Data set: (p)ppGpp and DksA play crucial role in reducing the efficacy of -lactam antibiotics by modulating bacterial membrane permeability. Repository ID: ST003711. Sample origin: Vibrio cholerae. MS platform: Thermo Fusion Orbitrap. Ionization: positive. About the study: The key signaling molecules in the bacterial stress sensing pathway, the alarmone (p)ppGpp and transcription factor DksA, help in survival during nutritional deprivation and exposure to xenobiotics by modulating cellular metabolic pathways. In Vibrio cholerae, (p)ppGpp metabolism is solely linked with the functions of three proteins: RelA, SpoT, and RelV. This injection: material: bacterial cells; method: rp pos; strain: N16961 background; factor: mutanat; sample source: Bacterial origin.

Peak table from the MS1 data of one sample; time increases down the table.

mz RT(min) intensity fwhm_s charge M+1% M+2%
161.9814 6.57 6.3e3 117 - - -
118.0500 6.57 4.7e3 32 - - -
597.6781 6.57 4.3e3 16 - - -
203.1278 6.57 3.8e3 25 - - -
179.1047 6.57 3.2e3 25 - - -
345.2134 6.60 3.7e4 5 - - -
388.8359 6.60 1.9e4 27 3 62 -
514.2209 6.60 1.8e4 9 - - -
343.1495 6.60 1.4e4 7 - - -
431.2503 6.60 6.4e3 11 - - -
241.2049 6.60 5.3e3 82 - - -
118.0945 6.60 4.6e3 34 - - -
527.3247 6.63 2.8e4 9 2 54 -
351.8856 6.63 1.1e4 9 - - -
401.2397 6.63 8.0e3 9 - - -
136.1050 6.63 7.2e3 250 - - -
238.0790 6.63 6.5e3 160 - - -
489.2560 6.63 5.7e3 7 - - -
168.0080 6.63 4.5e3 23 - - -
279.2724 6.63 4.2e3 12 - - -
235.2461 6.63 3.9e3 12 - - -
490.7562 6.66 2.9e4 9 - - -
320.1631 6.66 1.2e4 9 - - -
105.0398 6.66 4.5e3 23 - - -
115.0375 6.66 3.4e3 18 - - -
332.2180 6.69 4.1e4 7 1 13 -
601.8302 6.69 1.6e4 5 - - -
677.8415 6.69 1.4e4 7 - - -
387.2604 6.69 1.1e4 12 - - -
225.1962 6.69 6.0e3 110 - - -
518.2823 6.69 5.7e3 11 - - -
177.0071 6.69 5.3e3 44 - - -
348.1594 6.69 4.5e3 16 - - -
311.2557 6.69 4.3e3 25 - - -
595.8247 6.72 9.4e3 16 - - -
143.0703 6.72 9.2e3 51 - - -
116.1071 6.72 6.1e3 44 - - -
100.1122 6.72 5.5e3 59 - - -
280.0968 6.72 4.3e3 14 - - -
328.2231 6.75 4.0e4 7 1 22 -
364.1867 6.75 2.5e4 7 - - -
392.1848 6.75 1.9e4 7 - - -
416.8948 6.75 1.7e4 9 3 80 -
305.2687 6.75 8.9e3 466 - - -
183.0628 6.75 8.9e3 9 - - -
282.2793 6.75 5.3e3 124 - - -
72.0809 6.75 5.1e3 18 - - -
119.0856 6.75 4.4e3 12 - - -
621.8419 6.78 3.3e4 11 2 52 -
288.1919 6.78 2.5e4 7 - - -
195.0877 6.78 1.3e4 346 - - -
449.2448 6.78 9.0e3 18 - - -
157.0860 6.78 7.9e3 319 - - -
116.0166 6.78 5.2e3 37 - - -
615.3100 6.81 2.9e4 7 3 100 -
453.5858 6.81 1.2e4 9 - - -
591.9253 6.81 1.0e4 9 - - -
91.0391 6.81 8.5e3 227 - - -
181.0406 6.81 6.5e3 11 - - -
486.2924 6.81 6.3e3 25 - - -
159.0587 6.81 5.0e3 7 - - -
510.6042 6.81 4.3e3 12 - - -
348.2134 6.84 2.1e4 11 3 57 -
450.5557 6.84 1.7e4 12 3 82 -
171.0993 6.84 1.6e4 11 - - -
377.2242 6.84 1.5e4 9 3 58 -
302.2075 6.84 1.3e4 20 - - -
372.1059 6.84 1.1e4 37 - - -
318.1918 6.84 8.1e3 7 - - -
243.1955 6.84 4.4e3 16 - - -
271.9051 6.84 4.4e3 30 - - -
514.3112 6.87 1.7e4 9 - - -
125.0598 6.87 1.1e4 261 - - -
707.8622 6.87 9.7e3 7 - - -
521.8167 6.87 9.1e3 9 - - -
277.9221 6.87 6.6e3 126 - - -
372.3191 6.87 6.4e3 123 - - -
165.1275 6.87 4.6e3 25 - - -
134.0380 6.87 3.7e3 18 - - -
207.1744 6.90 3.5e4 372 - - -
162.9914 6.90 2.7e4 21 - - -
192.9444 6.90 7.0e3 193 - - -
293.2882 6.90 4.1e3 14 - - -
346.1974 6.93 4.2e4 12 1 13 -
328.2232 6.93 3.8e4 9 - - -
528.3031 6.93 2.2e4 7 - - -
448.5763 6.93 2.1e4 28 3 80 -
644.6551 6.93 1.3e4 7 - - -
185.0807 6.93 7.7e3 20 - - -
173.0806 6.93 6.4e3 28 - - -
181.0020 6.93 5.5e3 27 - - -
128.1071 6.93 5.3e3 11 - - -
248.9673 6.93 4.2e3 12 - - -
137.0296 6.93 3.7e3 11 - - -
144.9809 6.93 3.4e3 30 - - -
513.7649 6.96 1.5e4 7 - - -
205.0859 6.96 1.1e4 239 - - -
135.0441 6.96 1.1e4 16 - - -
404.1269 6.96 1.0e4 37 - - -
478.1463 6.96 9.4e3 287 - - -
540.2904 6.96 8.3e3 7 - - -
257.1360 6.96 5.1e3 55 - - -
145.0496 6.96 4.1e3 12 - - -
104.0788 6.96 3.8e3 25 - - -
313.1987 6.96 3.8e3 18 - - -
308.8617 6.96 3.6e3 23 - - -
371.2276 6.99 4.6e4 5 - - -
360.1954 6.99 1.7e4 14 - - -
165.0909 6.99 1.3e4 14 - - -
488.2717 6.99 9.9e3 18 - - -
345.2134 6.99 9.2e3 12 - - -
206.0668 6.99 6.0e3 25 - - -
302.1445 6.99 5.2e3 39 - - -
241.1799 6.99 5.0e3 71 - - -
341.2664 6.99 4.8e3 41 - - -
149.0961 6.99 4.1e3 12 - - -
205.1223 6.99 3.9e3 14 - - -
164.1363 6.99 3.5e3 11 - - -
245.1860 7.02 3.8e4 7 - - -
438.5765 7.02 1.9e4 11 3 86 -
378.1695 7.02 9.2e3 9 - - -
205.0119 7.02 7.7e3 176 - - -
79.0544 7.02 5.7e3 43 - - -
156.1465 7.02 5.6e3 48 - - -
151.1482 7.02 5.2e3 73 - - -
394.3471 7.02 5.0e3 80 - - -
81.0530 7.02 4.7e3 20 - - -
197.1150 7.02 4.5e3 37 - - -
172.9788 7.02 4.0e3 14 - - -
122.0894 7.02 3.4e3 11 - - -
531.2129 7.05 2.2e4 7 - - -
424.1716 7.05 2.2e4 7 - - -
443.2866 7.05 1.8e4 7 - - -
401.2760 7.05 1.2e4 12 - - -
620.8248 7.05 8.4e3 7 - - -
185.0806 7.05 6.8e3 7 - - -
179.1431 7.05 6.0e3 211 - - -
167.0679 7.05 6.0e3 43 - - -
199.1329 7.05 5.8e3 122 - - -
149.1325 7.05 5.5e3 73 - - -
225.1851 7.05 4.8e3 53 - - -
502.2873 7.08 4.4e4 7 - - -
809.9077 7.08 2.9e4 5 2 80 -
517.7797 7.08 1.9e4 7 - - -
600.8515 7.08 1.1e4 7 - - -
593.1579 7.08 9.3e3 48 - - -
138.0551 7.08 6.4e3 27 - - -
142.9493 7.08 5.8e3 25 - - -
203.0163 7.08 4.8e3 20 - - -
207.0992 7.08 4.7e3 7 - - -
185.1900 7.08 4.7e3 23 - - -
647.3613 7.10 2.9e4 5 - - -
209.1148 7.10 2.8e4 9 - - -
127.0754 7.10 2.0e4 115 - - -
400.9033 7.10 1.9e4 7 3 99 -
169.1223 7.10 1.4e4 190 - - -
500.1741 7.10 8.5e3 9 2 82 -
227.1643 7.10 4.2e3 21 - - -
108.0809 7.10 3.7e3 12 - - -
179.1053 7.10 3.5e3 12 - - -
543.3140 7.13 3.7e4 9 1 23 -
563.2729 7.13 2.3e4 7 3 125 -
343.7048 7.13 1.4e4 7 - - -
120.9809 7.13 1.1e4 96 - - -
171.1016 7.13 8.6e3 78 - - -
479.1434 7.13 7.7e3 162 - - -
195.1228 7.13 5.3e3 43 - - -
265.2526 7.13 5.0e3 50 - - -
340.2595 7.16 3.9e4 7 - - -
515.2738 7.16 3.2e4 7 3 86 -
362.2415 7.16 2.7e4 7 - - -
412.2397 7.16 1.8e4 7 3 56 -
580.2472 7.16 1.8e4 5 - - -
417.2345 7.16 1.2e4 9 - - -
342.2388 7.16 1.0e4 16 - - -
185.0807 7.16 7.5e3 43 - - -
255.1956 7.16 5.9e3 14 - - -
237.1852 7.16 4.9e3 18 - - -
129.0547 7.16 4.4e3 25 - - -
194.1468 7.16 3.6e3 14 - - -
501.2526 7.19 4.5e4 9 3 72 -
318.1813 7.19 2.8e4 5 - - -
372.2186 7.19 2.5e4 7 - - -
609.3122 7.19 2.1e4 7 - - -
670.0006 7.19 1.9e4 7 - - -
574.3087 7.19 1.5e4 7 - - -
743.4300 7.19 7.5e3 7 - - -
516.3033 7.19 7.0e3 12 - - -
375.0951 7.19 5.1e3 27 - - -
146.0812 7.19 4.2e3 25 - - -
382.1950 7.22 4.3e4 7 - - -
428.7607 7.22 3.3e4 9 2 38 -
395.5658 7.22 2.0e4 11 3 73 -
751.8791 7.22 2.0e4 7 - - -
404.1770 7.22 1.7e4 7 - - -
583.9740 7.22 7.5e3 11 - - -
199.0945 7.22 4.4e3 35 - - -
196.0945 7.25 1.4e4 5 - - -
165.0909 7.25 1.1e4 7 - - -
225.1825 7.25 1.0e4 241 - - -
128.1071 7.25 8.4e3 12 - - -
393.2976 7.25 3.9e3 20 - - -
252.1887 7.25 3.8e3 12 - - -
548.9557 7.28 3.6e4 7 3 81 -
886.5245 7.28 1.6e4 7 - - -
141.0139 7.28 1.4e4 177 - - -
279.1705 7.28 1.1e4 9 - - -
151.0753 7.28 7.2e3 55 - - -
457.2659 7.28 6.5e3 12 - - -
235.0942 7.28 6.0e3 7 - - -
292.2201 7.28 4.8e3 18 - - -
419.2447 7.31 4.4e4 9 3 68 -
374.2287 7.31 3.9e4 5 - - -
236.6784 7.31 3.8e4 11 2 26 -
684.9636 7.31 3.8e4 5 3 113 -
431.2503 7.31 2.0e4 18 - - -
628.3634 7.31 2.0e4 9 2 77 -
795.3408 7.31 1.3e4 5 - - -
357.2498 7.31 1.1e4 9 - - -
472.3496 7.31 1.1e4 9 - - -
413.2760 7.31 1.0e4 16 - - -
422.2379 7.31 8.4e3 7 - - -
379.2233 7.34 3.4e4 9 2 48 -
380.1818 7.34 2.6e4 9 - - -
665.3236 7.34 2.3e4 5 2 51 -
587.3402 7.34 2.1e4 7 - - -
572.2924 7.34 2.0e4 9 - - -
153.0071 7.34 4.5e3 46 - - -
606.8002 7.37 4.7e4 5 - - -
629.9829 7.37 2.1e4 16 - - -
165.0909 7.37 1.4e4 7 - - -
141.0909 7.37 1.3e4 14 - - -
832.3930 7.37 1.1e4 14 - - -
396.2315 7.37 1.0e4 7 - - -
113.0190 7.37 6.0e3 133 - - -
100.1122 7.37 5.3e3 35 - - -
82.9450 7.37 5.3e3 16 - - -
393.2422 7.40 2.8e4 7 - - -
359.2289 7.40 1.5e4 7 - - -
183.1016 7.40 1.2e4 35 - - -
130.9653 7.40 1.1e4 142 - - -
630.3161 7.40 9.0e3 12 - - -
213.0734 7.40 7.9e3 21 - - -
313.2141 7.40 6.4e3 12 - - -
405.1246 7.40 4.8e3 23 - - -
417.2346 7.43 2.7e4 7 - - -
533.6231 7.43 1.2e4 7 - - -
259.2269 7.43 5.4e3 23 - - -
244.8861 7.43 5.2e3 76 - - -
335.8807 7.43 4.9e3 9 - - -
725.8485 7.46 3.7e4 5 2 89 -
127.0347 7.46 3.2e4 201 - - -
588.3352 7.46 2.1e4 7 - - -
465.2873 7.46 2.0e4 5 - - -
477.2664 7.46 1.6e4 5 - - -
165.0908 7.46 1.2e4 11 - - -
173.0809 7.46 9.5e3 11 - - -
116.0166 7.46 4.8e3 18 - - -
117.1023 7.46 4.5e3 43 - - -
302.2075 7.49 3.6e4 7 - - -
596.2930 7.49 3.1e4 7 - - -
486.2799 7.49 2.7e4 5 - - -
793.3762 7.49 1.9e4 9 2 89 -
529.5883 7.49 9.1e3 9 - - -
484.3132 7.49 5.8e3 11 - - -
181.0711 7.49 4.3e3 21 - - -
197.1155 7.49 4.0e3 18 - - -
565.3213 7.52 3.3e4 7 3 113 -
601.3557 7.52 2.4e4 9 - - -
529.3166 7.52 2.4e4 5 - - -
653.3274 7.52 2.1e4 14 3 97 -
445.2659 7.52 2.1e4 9 - - -
565.6301 7.52 1.4e4 7 - - -
334.7264 7.52 8.9e3 9 - - -
548.2733 7.52 7.6e3 9 - - -
271.1153 7.52 7.4e3 7 - - -
88.0839 7.52 7.4e3 106 - - -
123.0034 7.52 6.8e3 176 - - -
138.0550 7.52 5.5e3 37 - - -
116.1071 7.52 5.2e3 16 - - -
543.3015 7.55 3.9e4 5 - - -
162.9914 7.55 3.1e4 46 - - -
373.2446 7.55 2.6e4 11 - - -
155.0295 7.55 2.2e4 163 - - -
667.7228 7.55 1.8e4 9 - - -
460.7579 7.55 1.6e4 7 - - -
206.0668 7.55 5.1e3 11 - - -
159.0652 7.58 3.6e4 7 - - -
647.8290 7.58 1.3e4 7 - - -
431.2866 7.58 1.1e4 7 - - -
652.6607 7.58 9.4e3 7 3 77 -
226.1591 7.58 5.4e3 23 - - -
156.1465 7.58 5.2e3 27 - - -
280.0968 7.58 3.8e3 9 - - -
502.2602 7.61 4.6e4 7 2 61 -
401.2760 7.61 3.8e4 7 - - -
526.5926 7.61 1.3e4 7 - - -
169.0859 7.61 8.2e3 23 - - -
129.0547 7.61 5.1e3 9 - - -
712.3516 7.64 2.6e4 5 - - -
594.2051 7.64 2.1e4 11 2 39 -
511.6168 7.64 8.8e3 9 - - -
471.2810 7.64 7.4e3 16 - - -
142.9494 7.64 5.0e3 18 - - -
214.0897 7.64 4.3e3 14 - - -
195.1380 7.64 4.1e3 12 - - -
182.1903 7.67 3.5e4 7 - - -
385.2412 7.67 2.8e4 18 2 37 -
444.2455 7.67 1.5e4 7 - - -
453.9150 7.67 1.2e4 9 - - -
250.9031 7.67 8.3e3 122 - - -
203.1641 7.67 3.8e3 9 - - -
262.0744 7.70 4.6e4 9 - - -
284.0564 7.70 4.0e4 7 - - -
624.8333 7.70 3.6e4 11 2 79 -
503.1676 7.70 3.6e4 5 - - -
414.7632 7.70 2.4e4 7 - - -
385.4920 7.70 2.0e4 20 - - -
211.0945 7.70 4.0e3 18 - - -
193.1223 7.70 3.9e3 9 - - -
758.7532 7.73 3.7e4 11 3 100 -
513.3192 7.73 3.6e4 16 3 87 -
457.2654 7.73 7.3e3 9 - - -
253.2527 7.73 3.7e3 16 - - -
197.0784 7.76 3.9e4 9 - - -
427.2916 7.76 1.9e4 12 - - -
681.0112 7.76 1.4e4 7 3 110 -
431.5649 7.76 1.2e4 11 - - -
569.5675 7.76 1.0e4 9 - - -
372.3190 7.76 4.3e3 11 - - -
79.0544 7.76 4.0e3 21 - - -
547.3326 7.78 4.3e4 5 - - -
472.2767 7.78 2.6e4 7 - - -
183.0628 7.78 1.6e4 9 - - -
530.3186 7.78 1.5e4 7 - - -
513.9879 7.78 1.5e4 23 - - -
652.0227 7.78 1.4e4 7 - - -
203.1278 7.78 9.6e3 11 - - -
430.6031 7.78 7.6e3 28 - - -
223.0948 7.78 6.8e3 27 - - -
302.1444 7.78 4.4e3 21 - - -
279.2723 7.78 4.4e3 14 - - -
453.3435 7.81 4.6e4 5 - - -
445.3021 7.81 2.0e4 9 - - -
177.1122 7.81 1.4e4 11 - - -
70.9806 7.81 6.0e3 101 - - -
150.0155 7.81 4.0e3 16 - - -
252.1886 7.81 3.5e3 11 - - -
473.2969 7.84 2.1e4 9 - - -
408.2130 7.84 1.8e4 7 - - -
652.6673 7.84 1.3e4 7 - - -
218.0280 7.84 1.1e4 18 - - -
606.6731 7.84 6.5e3 9 - - -
244.8861 7.84 5.0e3 27 - - -
421.3222 7.84 4.6e3 16 - - -
134.0380 7.84 4.5e3 20 - - -
165.0906 7.87 1.2e4 11 - - -
205.0856 7.87 1.1e4 16 - - -
207.0628 7.87 6.8e3 67 - - -
158.9631 7.87 6.8e3 32 - - -
113.0347 7.87 4.4e3 16 - - -
175.0358 7.90 4.5e4 21 - - -
197.0178 7.90 3.8e4 16 - - -
674.8591 7.90 3.6e4 7 2 100 -
333.3000 7.90 1.3e4 296 - - -
193.0835 7.90 1.2e4 9 - - -
307.1905 7.90 5.6e3 146 - - -
313.2140 7.90 4.3e3 16 - - -
633.1791 7.93 4.2e4 7 - - -
376.2231 7.93 2.0e4 9 - - -
234.1781 7.93 1.5e4 411 - - -
431.2501 7.93 1.3e4 5 - - -
491.9442 7.93 1.3e4 7 - - -
670.7162 7.93 1.2e4 9 - - -
520.9549 7.93 1.0e4 9 - - -
736.9108 7.93 9.9e3 7 - - -
731.7181 7.93 9.4e3 7 3 169 -
606.3379 7.93 7.5e3 14 - - -
195.0628 7.93 6.8e3 18 - - -
122.0093 7.93 6.7e3 25 - - -
181.0711 7.93 4.7e3 9 - - -
659.7252 7.96 4.2e4 11 2 63 -
207.0992 7.96 2.2e4 11 - - -
148.9757 7.96 1.4e4 11 - - -
185.1172 7.96 8.4e3 30 - - -
822.7059 7.99 3.9e4 5 3 81 -
544.2996 7.99 2.7e4 5 3 121 -
657.3669 7.99 2.0e4 7 - - -
439.2915 7.99 1.9e4 7 - - -
691.3937 7.99 1.7e4 5 - - -
656.0071 7.99 1.7e4 7 - - -
130.1591 7.99 1.3e4 18 - - -
293.0996 7.99 8.6e3 9 - - -
433.2465 7.99 8.1e3 14 - - -
372.3191 7.99 6.2e3 20 - - -
172.9787 7.99 5.5e3 51 - - -
824.0795 7.99 5.3e3 7 - - -
100.0758 7.99 5.1e3 43 - - -
162.9914 8.02 2.7e4 97 - - -
394.1973 8.02 1.9e4 23 - - -
